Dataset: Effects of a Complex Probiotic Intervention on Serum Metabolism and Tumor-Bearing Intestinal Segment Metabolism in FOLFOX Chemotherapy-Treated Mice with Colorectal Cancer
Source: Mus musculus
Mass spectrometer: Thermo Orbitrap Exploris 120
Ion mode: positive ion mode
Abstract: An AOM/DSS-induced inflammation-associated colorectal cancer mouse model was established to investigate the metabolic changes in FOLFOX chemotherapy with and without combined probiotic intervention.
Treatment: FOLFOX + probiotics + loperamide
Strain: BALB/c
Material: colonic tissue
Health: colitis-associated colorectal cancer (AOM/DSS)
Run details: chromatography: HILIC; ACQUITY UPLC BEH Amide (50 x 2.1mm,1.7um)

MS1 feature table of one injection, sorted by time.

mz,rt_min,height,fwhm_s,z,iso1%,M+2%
192.102,2.49,5.4e5,3,-,-,-
134.032,2.49,4.6e5,13,-,-,-
328.063,2.49,3.5e5,3,-,-,-
153.054,2.49,3.3e5,4,-,-,-
391.059,2.49,3.1e5,3,-,-,-
385.244,2.49,3.0e5,3,-,-,-
82.065,2.49,2.8e5,13,-,-,-
420.090,2.49,2.7e5,7,-,-,-
407.033,2.49,2.6e5,3,-,-,-
417.217,2.49,2.4e5,3,-,-,-
153.041,2.49,2.4e5,3,-,-,-
244.154,2.50,2.9e6,4,1,14,-
484.229,2.50,6.8e5,3,-,-,-
215.139,2.50,5.5e5,5,-,-,-
158.118,2.50,5.3e5,4,-,-,-
398.203,2.50,3.6e5,6,-,-,-
358.036,2.50,3.1e5,4,-,-,-
810.600,2.50,2.6e5,7,-,-,-
114.091,2.50,2.2e5,13,-,-,-
335.128,2.51,1.4e6,4,1,17,-
450.245,2.51,6.4e5,3,1,33,-
176.066,2.51,6.3e5,5,-,-,-
379.171,2.51,5.4e5,4,-,-,-
360.177,2.51,5.0e5,3,-,-,-
426.028,2.51,4.3e5,4,-,-,-
319.151,2.51,3.5e5,3,-,-,-
337.140,2.51,3.5e5,4,-,-,-
263.075,2.51,2.9e5,6,-,-,-
314.207,2.51,2.6e5,4,-,-,-
156.077,2.51,2.5e5,8,-,-,-
220.137,2.51,2.3e5,8,-,-,-
376.154,2.51,2.2e5,5,-,-,-
146.060,2.52,2.0e6,3,1,11,-
133.099,2.52,1.7e6,3,-,-,-
189.123,2.52,1.6e6,4,-,-,-
342.170,2.52,1.6e6,3,-,-,-
255.119,2.52,1.4e6,5,-,-,-
345.187,2.52,1.4e6,3,1,13,-
159.092,2.52,1.4e6,3,-,-,-
294.145,2.52,1.3e6,3,-,-,-
170.060,2.52,1.3e6,3,-,-,-
198.974,2.52,1.2e6,4,-,-,-
214.092,2.52,1.2e6,5,-,-,-
223.108,2.52,1.1e6,3,-,-,-
191.081,2.52,8.9e5,7,1,14,-
416.261,2.52,8.7e5,3,-,-,-
326.193,2.52,8.1e5,3,1,27,-
111.016,2.52,7.6e5,9,-,-,-
112.062,2.52,7.6e5,7,-,-,-
252.102,2.52,7.3e5,4,-,-,-
126.990,2.52,7.1e5,7,-,-,-
173.081,2.52,7.0e5,3,-,-,-
230.070,2.52,6.2e5,4,-,-,-
374.139,2.52,5.9e5,3,-,-,-
144.081,2.52,5.5e5,3,-,-,-
444.318,2.52,5.5e5,3,-,-,-
271.096,2.52,5.4e5,4,-,-,-
249.061,2.52,5.2e5,3,-,-,-
214.948,2.52,5.1e5,5,-,-,-
248.043,2.52,5.1e5,4,-,-,-
304.044,2.52,4.6e5,7,-,-,-
147.113,2.52,4.4e5,7,-,-,-
85.028,2.52,4.3e5,3,-,-,-
446.203,2.52,4.2e5,3,-,-,-
375.224,2.52,4.1e5,3,-,-,-
332.101,2.52,4.1e5,3,-,-,-
419.280,2.52,4.1e5,3,-,-,-
118.065,2.52,3.9e5,7,-,-,-
256.119,2.52,3.9e5,4,-,-,-
173.128,2.52,3.7e5,4,-,-,-
254.136,2.52,3.6e5,3,-,-,-
134.114,2.52,3.5e5,3,-,-,-
250.038,2.52,3.4e5,3,-,-,-
85.030,2.52,3.4e5,3,-,-,-
361.164,2.52,3.2e5,3,-,-,-
156.149,2.52,3.1e5,16,-,-,-
279.049,2.52,3.0e5,7,-,-,-
287.088,2.52,3.0e5,3,-,-,-
198.160,2.52,2.8e5,6,-,-,-
301.143,2.52,2.8e5,3,-,-,-
319.116,2.52,2.7e5,3,-,-,-
258.137,2.52,2.6e5,3,-,-,-
136.118,2.52,2.4e5,3,-,-,-
189.068,2.52,2.2e5,3,-,-,-
284.071,2.52,2.2e5,5,-,-,-
192.065,2.53,2.2e6,3,-,-,-
144.113,2.53,1.7e6,12,-,-,-
274.212,2.53,1.2e6,5,1,15,-
146.165,2.53,1.1e6,15,-,-,-
74.071,2.53,9.0e5,5,-,-,-
290.196,2.53,6.4e5,3,-,-,-
174.055,2.53,5.9e5,4,-,-,-
320.128,2.53,5.8e5,3,-,-,-
264.126,2.53,5.7e5,3,-,-,-
127.093,2.53,4.9e5,11,-,-,-
241.093,2.53,4.6e5,6,-,-,-
231.091,2.53,4.2e5,4,-,-,-
236.124,2.53,4.1e5,5,-,-,-
633.357,2.53,3.8e5,2,-,-,-
270.109,2.53,2.9e5,6,-,-,-
349.101,2.53,2.9e5,3,-,-,-
373.256,2.53,2.2e5,3,-,-,-
142.134,2.54,1.6e6,4,-,-,-
258.074,2.54,9.6e5,3,-,-,-
125.107,2.54,6.8e5,4,-,-,-
430.265,2.54,4.9e5,3,-,-,-
203.150,2.54,3.1e5,5,-,-,-
202.107,2.56,1.8e6,3,-,-,-
373.182,2.56,8.4e5,3,1,23,-
184.097,2.56,7.8e5,3,-,-,-
299.091,2.56,7.1e5,3,-,-,-
259.104,2.56,4.4e5,4,-,-,-
264.082,2.56,3.9e5,3,-,-,-
407.166,2.56,3.8e5,3,-,-,-
117.048,2.56,2.7e5,3,-,-,-
389.160,2.56,2.5e5,3,-,-,-
126.022,2.56,2.5e5,7,-,-,-
247.176,2.57,1.8e6,3,-,-,-
205.166,2.57,1.1e6,3,-,-,-
191.150,2.57,1.0e6,3,-,-,-
349.233,2.57,8.0e5,3,-,-,-
144.102,2.57,4.3e5,3,-,-,-
280.056,2.57,3.0e5,3,-,-,-
283.114,2.57,2.7e5,3,-,-,-
302.111,2.57,2.6e5,3,-,-,-
365.033,2.57,2.3e5,3,-,-,-
216.054,2.58,1.6e6,3,-,-,-
119.084,2.58,1.6e6,3,-,-,-
200.077,2.58,1.4e6,3,-,-,-
261.192,2.58,1.2e6,3,-,-,-
280.129,2.58,7.6e5,3,-,-,-
352.244,2.58,5.2e5,2,-,-,-
292.198,2.58,4.2e5,3,-,-,-
338.149,2.58,4.1e5,3,-,-,-
130.086,2.58,3.9e5,3,-,-,-
222.183,2.60,6.7e5,3,-,-,-
247.202,2.60,2.3e5,3,-,-,-
256.121,2.62,2.7e5,4,-,-,-
394.115,2.63,2.1e6,3,1,15,-
205.044,2.63,9.0e5,8,-,-,-
427.024,2.63,8.2e5,3,-,-,-
342.170,2.63,8.0e5,3,-,-,-
411.050,2.63,7.3e5,3,-,-,-
468.205,2.63,7.1e5,3,-,-,-
378.137,2.63,6.8e5,3,1,30,-
416.261,2.63,6.2e5,3,-,-,-
326.193,2.63,5.6e5,4,-,-,-
307.122,2.63,5.3e5,7,-,-,-
345.187,2.63,5.3e5,3,-,-,-
490.187,2.63,4.8e5,3,-,-,-
162.076,2.63,3.4e5,3,-,-,-
243.984,2.63,2.7e5,4,-,-,-
327.120,2.63,2.3e5,3,-,-,-
104.135,2.64,1.4e6,7,-,-,-
243.183,2.64,1.1e6,5,-,-,-
221.018,2.64,8.0e5,8,-,-,-
236.074,2.64,6.9e5,5,-,-,-
258.093,2.64,3.6e5,4,-,-,-
416.096,2.64,3.5e5,3,-,-,-
147.118,2.66,3.2e5,13,-,-,-
206.077,2.66,2.3e5,12,-,-,-
130.097,2.67,1.8e6,3,-,-,-
148.114,2.68,1.5e6,13,1,7,-
173.140,2.68,4.4e5,9,-,-,-
179.005,2.69,5.3e5,3,-,-,-
399.272,2.69,3.8e5,4,-,-,-
265.077,2.70,1.1e6,3,-,-,-
158.067,2.70,6.9e5,7,-,-,-
281.054,2.70,6.5e5,3,-,-,-
247.111,2.70,5.5e5,3,-,-,-
260.197,2.70,4.8e5,5,-,-,-
284.029,2.70,2.4e5,3,-,-,-
70.065,2.71,1.6e6,3,-,-,-
112.087,2.71,1.6e6,3,-,-,-
354.107,2.71,8.3e5,3,1,21,-
370.084,2.71,7.8e5,3,-,-,-
155.129,2.71,7.2e5,5,-,-,-
180.049,2.71,4.5e5,5,-,-,-
322.055,2.71,4.2e5,6,-,-,-
503.158,2.71,4.0e5,3,-,-,-
176.139,2.71,3.7e5,7,-,-,-
279.134,2.71,3.5e5,3,-,-,-
205.068,2.71,3.0e5,2,-,-,-
217.064,2.71,2.6e5,3,-,-,-
232.049,2.72,2.8e6,4,1,16,16
362.086,2.72,1.9e6,3,1,19,-
337.056,2.72,1.8e6,3,-,-,-
321.079,2.72,1.8e6,3,1,15,18
470.130,2.72,1.3e6,3,1,29,-
248.026,2.72,1.1e6,4,-,-,-
191.081,2.72,8.9e5,5,-,-,-
151.058,2.72,8.0e5,3,-,-,-
229.032,2.72,8.0e5,4,-,-,-
102.055,2.72,7.1e5,4,-,-,-
343.061,2.72,7.0e5,3,-,-,-
117.048,2.72,6.7e5,8,-,-,-
359.037,2.72,5.9e5,3,-,-,-
89.071,2.72,5.9e5,7,-,-,-
194.022,2.72,5.8e5,4,-,-,-
196.023,2.72,5.1e5,5,-,-,-
263.074,2.72,4.1e5,5,-,-,-
270.058,2.72,4.1e5,5,-,-,-
162.055,2.72,3.5e5,5,-,-,-
412.071,2.72,3.3e5,4,-,-,-
166.055,2.72,3.2e5,7,-,-,-
199.101,2.72,3.2e5,7,-,-,-
213.054,2.72,3.1e5,4,-,-,-
220.108,2.72,2.9e5,8,-,-,-
1089.174,2.72,2.8e5,3,-,-,-
265.999,2.72,2.7e5,3,-,-,-
452.173,2.72,2.6e5,3,-,-,-
314.009,2.72,2.3e5,4,-,-,-
87.026,2.72,2.2e5,3,-,-,-
138.055,2.73,1.6e6,3,-,-,-
247.176,2.73,1.4e6,6,1,13,-
345.250,2.73,1.1e6,3,-,-,-
240.120,2.73,9.8e5,3,-,-,-
158.012,2.73,9.5e5,10,-,-,-
159.065,2.73,6.5e5,3,-,-,-
286.107,2.73,5.7e5,3,-,-,-
85.028,2.73,4.8e5,3,-,-,-
85.030,2.73,4.0e5,2,-,-,-
307.044,2.73,4.0e5,5,-,-,-
235.023,2.73,3.3e5,4,-,-,-
256.095,2.73,3.2e5,3,-,-,-
395.229,2.73,2.8e5,3,-,-,-
261.039,2.73,2.6e5,4,-,-,-
111.016,2.73,2.5e5,5,-,-,-
285.982,2.73,2.4e5,4,-,-,-
397.079,2.73,2.2e5,3,-,-,-
161.071,2.75,1.5e6,6,-,-,-
254.031,2.75,1.0e6,5,1,19,16
184.003,2.75,8.0e5,30,-,-,-
257.005,2.75,2.9e5,4,-,-,-
154.134,2.75,2.4e5,7,-,-,-
190.097,2.76,2.1e6,5,1,11,-
142.035,2.76,1.7e6,10,-,-,-
145.108,2.76,1.3e6,7,-,-,-
200.023,2.76,1.1e6,7,-,-,-
189.123,2.76,9.8e5,3,-,-,-
199.999,2.76,5.8e5,11,-,-,-
112.050,2.76,5.7e5,11,-,-,-
175.108,2.76,5.1e5,3,-,-,-
168.025,2.76,5.0e5,9,-,-,-
88.087,2.76,4.5e5,14,-,-,-
144.113,2.76,3.9e5,8,-,-,-
157.083,2.76,3.6e5,6,-,-,-
263.061,2.76,3.0e5,3,-,-,-
104.992,2.76,2.9e5,7,-,-,-
148.060,2.76,2.8e5,10,-,-,-
245.150,2.76,2.5e5,3,-,-,-
279.038,2.76,2.3e5,3,-,-,-
124.024,2.77,2.4e6,8,1,5,-
74.096,2.77,1.3e6,16,-,-,-
199.001,2.77,1.1e6,9,1,9,41
184.045,2.77,8.2e5,9,1,12,-
125.107,2.77,4.5e5,12,-,-,-
111.055,2.77,4.1e5,11,-,-,-
128.082,2.77,3.4e5,8,-,-,-
125.025,2.77,3.2e5,7,-,-,-
141.005,2.77,2.9e5,15,-,-,-
138.041,2.77,2.8e5,8,-,-,-
215.139,2.78,2.6e6,3,1,11,-
146.165,2.78,2.5e6,6,1,8,-
168.090,2.78,2.1e6,4,-,-,-
142.134,2.78,9.9e5,14,-,-,-
89.107,2.78,6.5e5,14,-,-,-
117.102,2.78,4.0e5,12,-,-,-
136.062,2.78,3.9e5,10,-,-,-
122.081,2.78,3.8e5,11,-,-,-
236.131,2.78,3.7e5,3,-,-,-
156.149,2.78,3.4e5,18,-,-,-
185.139,2.78,2.8e5,3,-,-,-
115.086,2.78,2.4e5,14,-,-,-
230.044,2.79,1.2e6,9,-,-,-
171.076,2.79,8.2e5,5,-,-,-
525.102,2.79,7.4e5,3,-,-,-
205.118,2.79,6.8e5,5,-,-,-
303.145,2.79,6.1e5,11,-,-,-
389.250,2.79,3.4e5,3,-,-,-
389.033,2.79,3.3e5,6,-,-,-
650.049,2.79,2.8e5,7,-,-,-
461.254,2.79,2.7e5,5,-,-,-
148.108,2.79,2.5e5,11,-,-,-
275.073,2.79,2.2e5,4,-,-,-
246.133,2.80,2.1e6,3,-,-,-
228.109,2.80,1.1e6,4,-,-,-
574.557,2.80,8.1e5,6,2,49,-
457.532,2.80,5.0e5,6,1,49,-
637.066,2.80,4.3e5,5,-,-,-
1144.664,2.80,4.0e5,3,2,164,-
156.077,2.80,3.9e5,8,-,-,-
332.517,2.80,3.8e5,6,-,-,-
387.223,2.80,3.7e5,2,-,-,-
163.050,2.80,2.9e5,13,-,-,-
833.573,2.80,2.4e5,3,-,-,-
157.097,2.80,2.3e5,5,-,-,-
237.098,2.80,2.3e5,3,-,-,-
1012.112,2.80,2.2e5,3,-,-,-
1018.151,2.81,2.6e6,3,1,46,41
768.121,2.81,2.1e6,3,1,52,20
893.136,2.81,2.1e6,3,1,50,41
697.101,2.81,2.0e6,3,2,42,-
127.021,2.81,1.7e6,4,-,-,-
108.011,2.81,1.5e6,4,-,-,-
830.628,2.81,1.4e6,3,2,57,-
148.004,2.81,1.3e6,9,-,-,-
831.627,2.81,1.3e6,3,-,-,-
260.160,2.81,1.3e6,5,1,13,-
1143.166,2.81,1.3e6,3,1,59,50
698.099,2.81,1.2e6,3,1,27,-
246.145,2.81,1.2e6,4,-,-,-
822.115,2.81,1.2e6,3,1,73,-
884.622,2.81,1.1e6,3,2,54,-
955.643,2.81,1.1e6,3,1,92,-
1080.658,2.81,7.8e5,3,1,103,-
127.019,2.81,7.3e5,3,-,-,-
643.106,2.81,7.1e5,3,-,-,-
768.622,2.81,6.4e5,3,1,69,-
947.130,2.81,6.3e5,3,1,80,-
893.636,2.81,6.1e5,3,2,171,-
163.978,2.81,6.1e5,9,-,-,-
393.077,2.81,6.0e5,3,-,-,-
1009.637,2.81,6.0e5,3,1,85,-
630.073,2.81,5.9e5,3,-,-,-
822.616,2.81,5.5e5,3,2,158,-
956.144,2.81,5.0e5,3,1,89,-
832.128,2.81,4.5e5,3,-,-,-
505.058,2.81,4.3e5,3,-,-,-
1018.651,2.81,4.2e5,3,-,-,-
1081.160,2.81,4.1e5,3,2,196,-
688.587,2.81,4.1e5,3,-,-,-
698.600,2.81,4.0e5,3,2,83,-
813.602,2.81,3.9e5,3,1,72,-
1010.137,2.81,3.5e5,3,2,145,-
770.068,2.81,3.3e5,4,1,75,-
755.089,2.81,3.2e5,3,-,-,-
1143.666,2.81,3.2e5,3,-,-,-
83.455,2.81,2.9e5,3,-,-,-
948.629,2.81,2.6e5,3,-,-,-
175.053,2.82,8.4e5,3,-,-,-
270.010,2.82,8.4e5,7,-,-,-
699.574,2.82,5.6e5,5,-,-,-
396.023,2.82,5.2e5,7,1,23,-
520.039,2.82,4.8e5,6,-,-,-
700.574,2.82,4.7e5,5,1,35,-
645.054,2.82,4.4e5,5,1,55,-
395.525,2.82,3.4e5,6,-,-,-
190.082,2.82,2.8e5,3,-,-,-
243.134,2.82,2.3e5,3,-,-,-
187.036,2.82,2.2e5,3,-,-,-
274.165,2.84,1.8e6,3,-,-,-
395.024,2.84,1.8e6,7,-,-,-
168.044,2.84,1.7e6,3,-,-,-
116.082,2.84,4.2e5,11,-,-,-
276.180,2.84,4.0e5,3,-,-,-
207.080,2.84,3.7e5,3,-,-,-
512.050,2.84,3.6e5,6,-,-,-
201.087,2.84,3.2e5,3,-,-,-
474.252,2.84,3.0e5,5,-,-,-
183.043,2.84,2.8e5,4,-,-,-
887.597,2.84,2.4e5,3,2,116,-
762.580,2.84,2.2e5,4,1,74,-
127.123,2.85,2.9e6,8,1,9,-
294.090,2.85,1.8e6,3,-,-,-
388.034,2.85,1.5e6,6,2,30,-
84.081,2.85,1.3e6,12,-,-,-
189.018,2.85,1.3e6,11,1,12,14
331.234,2.85,7.5e5,7,1,18,-
582.546,2.85,6.1e5,6,-,-,-
131.094,2.85,6.1e5,12,-,-,-
575.556,2.85,5.9e5,6,-,-,-
273.006,2.85,5.8e5,6,-,-,-
664.031,2.85,4.6e5,7,-,-,-
304.198,2.85,3.4e5,5,-,-,-
898.084,2.85,3.3e5,6,-,-,-
207.028,2.85,3.0e5,9,-,-,-
160.097,2.85,2.9e5,11,-,-,-
152.070,2.85,2.4e5,14,-,-,-
1023.100,2.85,2.4e5,5,-,-,-
413.997,2.86,1.9e6,8,1,8,14
773.077,2.86,1.6e6,7,1,25,32
398.203,2.86,1.4e6,3,-,-,-
246.022,2.86,1.2e6,10,-,-,-
743.159,2.86,1.1e6,3,-,-,-
314.032,2.86,1.0e6,9,-,-,-
648.057,2.86,9.3e5,7,1,34,-
539.021,2.86,8.8e5,7,-,-,-
276.101,2.86,8.0e5,3,-,-,-
868.174,2.86,5.5e5,3,-,-,-
789.047,2.86,4.0e5,7,-,-,-
400.015,2.86,3.7e5,7,-,-,-
399.021,2.86,3.6e5,5,-,-,-
718.553,2.86,3.1e5,3,1,70,-
585.550,2.86,2.8e5,3,-,-,-
710.566,2.86,2.7e5,4,1,68,-
914.061,2.86,2.6e5,7,-,-,-
656.043,2.86,2.5e5,3,-,-,-
145.097,2.86,2.2e5,3,-,-,-
391.057,2.86,2.2e5,3,-,-,-
